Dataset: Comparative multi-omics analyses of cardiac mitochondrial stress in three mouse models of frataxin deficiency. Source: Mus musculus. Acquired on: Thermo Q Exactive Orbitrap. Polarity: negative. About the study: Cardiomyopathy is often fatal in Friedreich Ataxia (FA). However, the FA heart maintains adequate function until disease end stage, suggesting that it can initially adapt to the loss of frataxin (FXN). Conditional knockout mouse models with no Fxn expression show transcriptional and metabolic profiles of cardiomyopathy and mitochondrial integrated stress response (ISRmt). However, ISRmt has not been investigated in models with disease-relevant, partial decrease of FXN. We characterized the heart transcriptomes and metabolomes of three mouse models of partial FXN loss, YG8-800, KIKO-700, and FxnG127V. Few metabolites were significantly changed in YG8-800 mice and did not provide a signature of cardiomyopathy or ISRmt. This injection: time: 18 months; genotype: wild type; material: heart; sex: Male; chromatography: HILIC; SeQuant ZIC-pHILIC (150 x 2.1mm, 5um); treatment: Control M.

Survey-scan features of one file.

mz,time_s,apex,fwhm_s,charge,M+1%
318.076,678,4.5e4,15,-,-
171.139,678,4.4e4,372,-,-
960.222,678,4.3e4,11,-,-
145.087,678,3.4e4,27,-,-
594.146,678,2.8e4,17,-,-
237.098,678,2.5e4,24,-,-
187.072,678,2.3e4,25,-,-
125.044,678,2.2e4,29,-,-
171.030,678,2.1e4,11,-,-
115.023,678,2.0e4,12,-,-
124.004,679,1.6e5,397,-,-
498.103,679,1.2e5,12,-,-
272.089,679,1.1e5,15,-,-
243.098,679,6.4e4,15,-,-
321.087,679,4.0e4,25,-,-
131.091,679,3.5e4,111,-,-
656.141,679,3.0e4,11,-,-
151.998,679,2.9e4,15,-,-
109.000,679,1.9e4,9,-,-
675.120,680,9.0e4,16,-,-
76.521,680,6.0e4,13,-,-
796.225,680,2.7e4,7,-,-
190.051,680,2.4e4,15,-,-
119.025,680,2.2e4,11,-,-
149.035,680,2.1e4,7,-,-
163.999,680,1.5e4,8,-,-
306.091,682,1.2e5,12,-,-
306.100,682,5.5e4,10,-,-
671.156,682,5.2e4,13,-,-
306.219,682,4.3e4,12,-,-
143.046,682,4.2e4,30,-,-
982.203,682,3.4e4,10,-,-
233.030,682,3.3e4,90,-,-
192.066,682,2.8e4,13,-,-
165.055,682,2.4e4,23,-,-
204.030,682,2.3e4,15,-,-
228.993,682,2.3e4,5,-,-
406.001,683,6.3e4,11,-,-
643.116,683,4.8e4,15,-,-
278.034,683,4.1e4,16,-,-
588.110,683,2.3e4,6,-,-
163.061,683,2.2e4,6,-,-
104.043,683,2.1e4,24,-,-
635.142,684,1.4e5,10,1,26
281.027,684,4.4e4,17,-,-
651.107,684,2.9e4,5,-,-
195.041,684,2.6e4,18,-,-
194.906,684,2.4e4,11,-,-
403.059,684,2.2e4,5,-,-
166.054,684,1.6e4,10,-,-
356.059,685,9.5e4,17,-,-
631.177,685,8.3e4,10,-,-
404.054,685,4.6e4,15,-,-
657.123,685,3.9e4,5,-,-
503.112,685,3.8e4,8,-,-
676.122,685,2.9e4,10,-,-
305.939,685,2.6e4,7,-,-
174.017,686,1.4e5,12,-,-
146.025,686,1.2e5,57,-,-
488.162,686,6.0e4,10,-,-
87.045,686,5.8e4,21,-,-
162.031,686,4.2e4,82,-,-
113.026,686,2.1e4,27,-,-
243.062,686,2.0e4,13,-,-
142.999,686,1.9e4,13,-,-
86.025,688,6.5e4,169,-,-
268.086,688,4.5e4,12,-,-
338.066,688,4.4e4,16,-,-
491.076,688,4.3e4,7,-,-
424.032,688,4.0e4,12,-,-
117.039,688,3.7e4,6,-,-
329.112,688,3.5e4,7,-,-
388.099,688,2.8e4,5,-,-
343.126,688,2.4e4,13,-,-
157.025,688,2.4e4,10,-,-
331.071,688,2.4e4,18,-,-
118.030,688,2.2e4,16,-,-
593.143,689,1.1e5,22,-,-
244.014,689,9.6e4,17,-,-
475.112,689,9.3e4,11,-,-
267.065,689,7.4e4,16,-,-
413.080,689,6.8e4,12,-,-
497.093,689,6.4e4,8,-,-
247.093,689,5.5e4,10,-,-
160.040,689,2.8e4,19,-,-
128.010,689,2.7e4,81,-,-
337.051,689,2.5e4,8,-,-
515.090,690,1.4e5,13,-,-
135.050,690,1.2e5,227,-,-
158.046,690,7.6e4,417,-,-
199.170,690,4.7e4,119,-,-
293.042,690,4.6e4,12,-,-
193.035,690,4.5e4,22,-,-
177.030,690,4.0e4,23,-,-
185.057,690,3.9e4,27,-,-
202.072,690,3.7e4,33,-,-
464.110,690,3.2e4,10,-,-
232.082,690,2.9e4,12,-,-
140.986,690,2.6e4,42,-,-
156.001,690,2.4e4,21,-,-
